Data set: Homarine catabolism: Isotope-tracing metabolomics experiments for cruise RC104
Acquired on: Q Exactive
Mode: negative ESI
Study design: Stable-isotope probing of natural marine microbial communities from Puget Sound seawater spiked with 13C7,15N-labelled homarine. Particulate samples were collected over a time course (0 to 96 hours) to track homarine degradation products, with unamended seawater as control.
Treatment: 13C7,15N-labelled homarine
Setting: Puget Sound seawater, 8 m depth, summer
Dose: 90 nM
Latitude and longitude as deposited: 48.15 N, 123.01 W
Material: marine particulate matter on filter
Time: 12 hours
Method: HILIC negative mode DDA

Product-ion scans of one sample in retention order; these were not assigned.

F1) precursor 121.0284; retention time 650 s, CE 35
above 50% of base peak: 121.028 | 15-50%: 65.997	93.033	76.038	94.992

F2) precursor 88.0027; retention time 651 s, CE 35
above 50% of base peak: 88.003 | below 15%: 86.008	70.016	53.915

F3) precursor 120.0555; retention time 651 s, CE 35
above 50% of base peak: 120.056 | 15-50%: 61.987 | below 15%: 79.029	63.956	65.013	52.083	84.890	63.899	84.893

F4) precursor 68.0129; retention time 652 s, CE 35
above 50% of base peak: 68.013 | 15-50%: 50.002 | below 15%: 65.997	61.980	61.542

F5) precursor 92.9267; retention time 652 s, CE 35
above 50% of base peak: 92.927 | below 15%: 65.013	73.010	65.997

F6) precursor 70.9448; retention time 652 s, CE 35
above 50% of base peak: 70.945 | below 15%: 67.013	67.011	59.298	61.763	58.538

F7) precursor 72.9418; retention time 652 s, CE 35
above 50% of base peak: 72.942 | below 15%: 69.638	64.064

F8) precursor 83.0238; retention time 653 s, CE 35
above 50% of base peak: 83.024 | below 15%: 58.983	63.889	63.887

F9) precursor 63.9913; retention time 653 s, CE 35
above 50% of base peak: 63.991 | below 15%: 63.961

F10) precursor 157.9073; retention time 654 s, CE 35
above 50% of base peak: 61.987	157.907 | below 15%: 92.049

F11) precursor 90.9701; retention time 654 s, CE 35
above 50% of base peak: 90.970 | below 15%: 74.990	50.002	64.018	59.966	75.961	76.000	65.013	76.008	61.949

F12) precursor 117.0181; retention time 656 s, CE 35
above 50% of base peak: 73.028 | 15-50%: 117.018 | below 15%: 99.008	90.009	99.925

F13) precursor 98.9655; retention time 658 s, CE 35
above 50% of base peak: 60.992	56.086	82.979	63.073	58.082

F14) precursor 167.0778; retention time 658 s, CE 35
above 50% of base peak: 80.964	149.067	122.084	132.867 | 15-50%: 167.078 | below 15%: 79.956	124.014	121.991	104.074	96.019

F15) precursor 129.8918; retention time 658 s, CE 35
above 50% of base peak: 129.892 | below 15%: 65.013	89.013

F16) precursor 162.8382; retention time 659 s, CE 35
above 50% of base peak: 162.838 | below 15%: 121.051

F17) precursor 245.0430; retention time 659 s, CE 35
above 50% of base peak: 245.043	152.995	78.958 | 15-50%: 171.006 | below 15%: 96.968

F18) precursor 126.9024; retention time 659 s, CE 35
above 50% of base peak: 126.903 | below 15%: 76.054	66.914

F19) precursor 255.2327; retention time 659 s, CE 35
above 50% of base peak: 255.233 | 15-50%: 144.869 | below 15%: 215.807	198.954	92.927	219.845	215.820	200.951	75.991	51.073

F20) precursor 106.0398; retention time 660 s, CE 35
above 50% of base peak: 106.040 | 15-50%: 65.013 | below 15%: 64.018	59.995	79.029

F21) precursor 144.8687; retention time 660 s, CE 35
above 50% of base peak: 144.869 | below 15%: 118.040	101.060	83.049	114.018

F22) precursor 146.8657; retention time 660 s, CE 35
above 50% of base peak: 146.866 | below 15%: 147.067	147.019

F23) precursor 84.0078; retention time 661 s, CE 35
above 50% of base peak: 79.427	51.230	58.184	64.084	75.602	53.059

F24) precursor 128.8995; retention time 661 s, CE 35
above 50% of base peak: 85.028

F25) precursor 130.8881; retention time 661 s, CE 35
above 50% of base peak: 130.888 | below 15%: 89.013

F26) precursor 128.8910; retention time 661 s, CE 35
above 50% of base peak: 128.891

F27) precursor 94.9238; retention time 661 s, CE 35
above 50% of base peak: 76.969 | below 15%: 94.924

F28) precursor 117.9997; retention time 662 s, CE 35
above 50% of base peak: 74.032	118.003	74.023	91.029	65.013 | 15-50%: 72.008	64.018	73.028	77.013	61.908

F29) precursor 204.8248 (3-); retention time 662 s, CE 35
above 50% of base peak: 146.866 | 15-50%: 144.869 | below 15%: 128.891	221.535	271.576	120.781	172.140	392.736	430.342	382.464

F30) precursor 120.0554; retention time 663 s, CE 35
above 50% of base peak: 120.056 | 15-50%: 61.987 | below 15%: 79.029	65.013	116.025

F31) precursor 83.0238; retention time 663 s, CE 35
above 50% of base peak: 83.024 | below 15%: 82.953	82.960

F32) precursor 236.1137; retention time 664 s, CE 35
above 50% of base peak: 236.114	72.992 | 15-50%: 88.076	147.029 | below 15%: 132.066	221.933	218.103	73.028	144.869	91.039

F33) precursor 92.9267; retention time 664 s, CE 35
above 50% of base peak: 92.927 | below 15%: 65.013	65.997	73.010	64.031	75.954	56.924	75.902	51.034

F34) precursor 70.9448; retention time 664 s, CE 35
above 50% of base peak: 70.945 | below 15%: 66.806	55.551	55.857	64.016	66.827	54.523

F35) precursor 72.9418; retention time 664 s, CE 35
above 50% of base peak: 72.942 | below 15%: 69.998	62.163

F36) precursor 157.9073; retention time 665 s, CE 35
above 50% of base peak: 61.987	157.907 | below 15%: 92.049

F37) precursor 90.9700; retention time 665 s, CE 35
above 50% of base peak: 90.970 | below 15%: 74.990	50.002	64.018	75.961	59.966	65.013	63.914	83.071	62.939

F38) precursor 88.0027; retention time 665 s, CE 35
above 50% of base peak: 88.003 | below 15%: 75.949	62.016

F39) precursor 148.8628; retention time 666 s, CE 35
above 50% of base peak: 148.863 | below 15%: 59.013	101.023

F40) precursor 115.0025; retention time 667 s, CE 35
above 50% of base peak: 71.013 | below 15%: 115.003	71.049	73.039	97.028

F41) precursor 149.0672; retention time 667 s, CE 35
above 50% of base peak: 149.067 | 15-50%: 59.013	106.040 | below 15%: 52.018

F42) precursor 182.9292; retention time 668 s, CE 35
above 50% of base peak: 61.987 | 15-50%: 182.929

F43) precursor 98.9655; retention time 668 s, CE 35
above 50% of base peak: 73.879	83.910	74.023	97.129

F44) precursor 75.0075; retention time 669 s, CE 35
above 50% of base peak: 75.008 | below 15%: 59.966	72.992	69.564	72.620	71.998	65.956

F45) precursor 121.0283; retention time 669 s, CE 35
above 50% of base peak: 121.028 | 15-50%: 93.033	65.997	94.992	61.987	67.092

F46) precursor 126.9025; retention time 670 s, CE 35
above 50% of base peak: 126.903 | below 15%: 69.639	79.426	66.694	77.728	52.724	69.546	91.401	87.328	63.768

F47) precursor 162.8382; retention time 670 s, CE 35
above 50% of base peak: 162.838 | below 15%: 59.013

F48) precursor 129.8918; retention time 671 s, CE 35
above 50% of base peak: 129.892 | below 15%: 65.013	89.013	103.029

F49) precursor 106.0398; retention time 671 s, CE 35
above 50% of base peak: 106.040 | 15-50%: 65.013 | below 15%: 64.018	59.995	79.029

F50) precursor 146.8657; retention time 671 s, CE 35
above 50% of base peak: 146.866 | below 15%: 147.067	147.019	147.029

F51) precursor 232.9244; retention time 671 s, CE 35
above 50% of base peak: 214.914	232.924 | below 15%: 83.049	219.184	219.171	81.033	196.876	73.916	101.998

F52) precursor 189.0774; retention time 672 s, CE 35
above 50% of base peak: 130.888 | 15-50%: 128.891 | below 15%: 171.932	189.077	161.875	171.077	128.900	147.067	94.924	61.987

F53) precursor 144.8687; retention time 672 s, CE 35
above 50% of base peak: 144.869 | below 15%: 118.040	101.060	83.049

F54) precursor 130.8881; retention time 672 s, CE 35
above 50% of base peak: 130.888

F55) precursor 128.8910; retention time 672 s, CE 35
above 50% of base peak: 128.891 | below 15%: 85.028

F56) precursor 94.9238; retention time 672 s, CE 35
above 50% of base peak: 76.969 | below 15%: 94.924

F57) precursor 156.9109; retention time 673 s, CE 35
above 50% of base peak: 61.987 | 15-50%: 156.911 | below 15%: 93.053	130.040	90.970	62.984	65.013	95.060	138.970	92.049

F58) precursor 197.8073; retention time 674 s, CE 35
above 50% of base peak: 162.838	197.807 | 15-50%: 160.841

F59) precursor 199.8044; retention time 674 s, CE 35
above 50% of base peak: 162.838	164.835	199.805

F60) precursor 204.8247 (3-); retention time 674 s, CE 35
above 50% of base peak: 146.866 | 15-50%: 144.869 | below 15%: 128.891	219.308	112.922	130.888	271.953

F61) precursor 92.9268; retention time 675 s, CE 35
above 50% of base peak: 92.927 | below 15%: 73.010	65.013	65.997	79.025	74.953	84.109	76.872	60.032

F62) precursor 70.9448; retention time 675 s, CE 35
above 50% of base peak: 70.945 | below 15%: 55.521	63.539

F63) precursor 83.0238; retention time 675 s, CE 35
above 50% of base peak: 83.024 | below 15%: 81.033	75.013	63.976

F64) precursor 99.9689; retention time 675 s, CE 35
above 50% of base peak: 58.029 | 15-50%: 64.007	94.014

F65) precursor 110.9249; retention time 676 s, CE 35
above 50% of base peak: 110.925 | below 15%: 68.013	66.900

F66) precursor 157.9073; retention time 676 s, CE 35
above 50% of base peak: 61.987	157.908 | below 15%: 92.049

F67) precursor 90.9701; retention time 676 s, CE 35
above 50% of base peak: 90.970 | below 15%: 74.990	50.002	59.966	83.082	72.936

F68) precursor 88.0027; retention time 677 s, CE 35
above 50% of base peak: 88.003 | below 15%: 76.005	60.961

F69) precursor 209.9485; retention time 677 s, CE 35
above 50% of base peak: 61.987 | 15-50%: 209.949 | below 15%: 141.001	156.012

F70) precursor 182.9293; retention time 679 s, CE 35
above 50% of base peak: 61.987 | 15-50%: 182.929 | below 15%: 108.936

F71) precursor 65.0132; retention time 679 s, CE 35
above 50% of base peak: 65.013 | below 15%: 64.005	64.969

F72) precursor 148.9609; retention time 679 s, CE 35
above 50% of base peak: 148.961	74.993 | below 15%: 90.970	121.029	74.883	93.020

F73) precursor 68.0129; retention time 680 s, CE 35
above 50% of base peak: 68.013 | 15-50%: 50.002 | below 15%: 65.997	54.522

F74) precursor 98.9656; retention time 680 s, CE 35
above 50% of base peak: 93.502	81.219	53.827	60.407	80.852	96.441	55.574	61.351

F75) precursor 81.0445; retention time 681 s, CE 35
above 50% of base peak: 81.045 | 15-50%: 65.013 | below 15%: 64.018

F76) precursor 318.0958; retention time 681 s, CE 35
above 50% of base peak: 171.006 | 15-50%: 78.958	125.000	60.992	197.022 | below 15%: 152.995	96.969	226.048	181.027	124.006

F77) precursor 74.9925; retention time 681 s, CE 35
above 50% of base peak: 74.993 | below 15%: 59.966

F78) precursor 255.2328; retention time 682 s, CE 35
above 50% of base peak: 255.233 | below 15%: 78.958	182.058	148.961	226.939	214.933	152.995	216.934	190.918	188.939

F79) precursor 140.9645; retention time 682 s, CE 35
above 50% of base peak: 74.993 | below 15%: 63.961	75.993	114.009	97.040	99.055	77.887

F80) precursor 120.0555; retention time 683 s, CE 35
above 50% of base peak: 120.056 | 15-50%: 61.987 | below 15%: 65.013	79.029	79.956	72.905	65.997	66.954	104.131

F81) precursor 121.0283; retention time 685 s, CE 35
above 50% of base peak: 121.028 | 15-50%: 65.997	93.033 | below 15%: 94.992	53.932	83.086	61.987

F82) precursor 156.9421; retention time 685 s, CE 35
above 50% of base peak: 90.970 | below 15%: 93.053	156.943	130.040	74.993	95.060	92.049	138.970	115.029	65.013

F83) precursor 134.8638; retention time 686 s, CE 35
above 50% of base peak: 134.864 | below 15%: 75.008

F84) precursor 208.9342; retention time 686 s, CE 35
above 50% of base peak: 124.006 | 15-50%: 61.987	78.958	94.980 | below 15%: 121.028	182.905	148.961	194.937	152.926	172.957

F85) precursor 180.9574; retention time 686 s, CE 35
above 50% of base peak: 74.993 | 15-50%: 140.965	78.958	158.975 | below 15%: 80.916	152.995	180.958	124.006	61.987	95.975

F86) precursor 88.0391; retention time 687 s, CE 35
above 50% of base peak: 88.039 | below 15%: 66.745	66.699	85.965	65.320	74.860

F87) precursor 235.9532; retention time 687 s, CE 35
above 50% of base peak: 61.987 | 15-50%: 219.098 | below 15%: 221.101	209.924	152.049	158.879	207.048	102.902	218.093	197.858

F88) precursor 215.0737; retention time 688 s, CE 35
above 50% of base peak: 215.074 | 15-50%: 148.961	66.965 | below 15%: 149.116	65.957	147.100	174.940	192.951	144.008	144.000

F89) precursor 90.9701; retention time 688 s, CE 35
above 50% of base peak: 90.970 | below 15%: 74.990	50.002	73.940

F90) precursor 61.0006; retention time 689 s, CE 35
above 50% of base peak: 60.992

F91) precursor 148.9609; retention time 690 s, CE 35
above 50% of base peak: 148.961	74.993 | below 15%: 75.993	106.040	138.870	65.013	102.100

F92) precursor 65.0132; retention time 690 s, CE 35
above 50% of base peak: 65.013 | below 15%: 60.010

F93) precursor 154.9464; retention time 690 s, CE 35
above 50% of base peak: 154.947 | 15-50%: 92.049 | below 15%: 79.980	78.972	94.980	93.959	132.983	93.033	74.993	96.992

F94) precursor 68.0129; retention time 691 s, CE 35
above 50% of base peak: 68.013 | 15-50%: 50.002 | below 15%: 65.997	64.163	50.347

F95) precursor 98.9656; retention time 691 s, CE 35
above 50% of base peak: 65.265	79.696	69.873	81.210	54.852	72.972	56.332	93.304	53.204

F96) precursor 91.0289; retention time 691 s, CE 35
above 50% of base peak: 91.029	74.990 | 15-50%: 50.002 | below 15%: 59.966	75.961	79.931	70.079

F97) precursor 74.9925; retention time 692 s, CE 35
above 50% of base peak: 74.993 | below 15%: 59.966	72.992

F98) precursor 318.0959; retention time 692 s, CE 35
above 50% of base peak: 171.006 | 15-50%: 78.958	197.022	60.992	125.000 | below 15%: 152.995	96.968	226.048	256.095	124.006

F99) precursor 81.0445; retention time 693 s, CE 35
above 50% of base peak: 81.045 | 15-50%: 65.013 | below 15%: 64.018

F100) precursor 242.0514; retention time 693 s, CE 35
above 50% of base peak: 78.958	168.042 | 15-50%: 61.987	152.995 | below 15%: 124.006	74.992	128.032	228.905	237.910	79.956
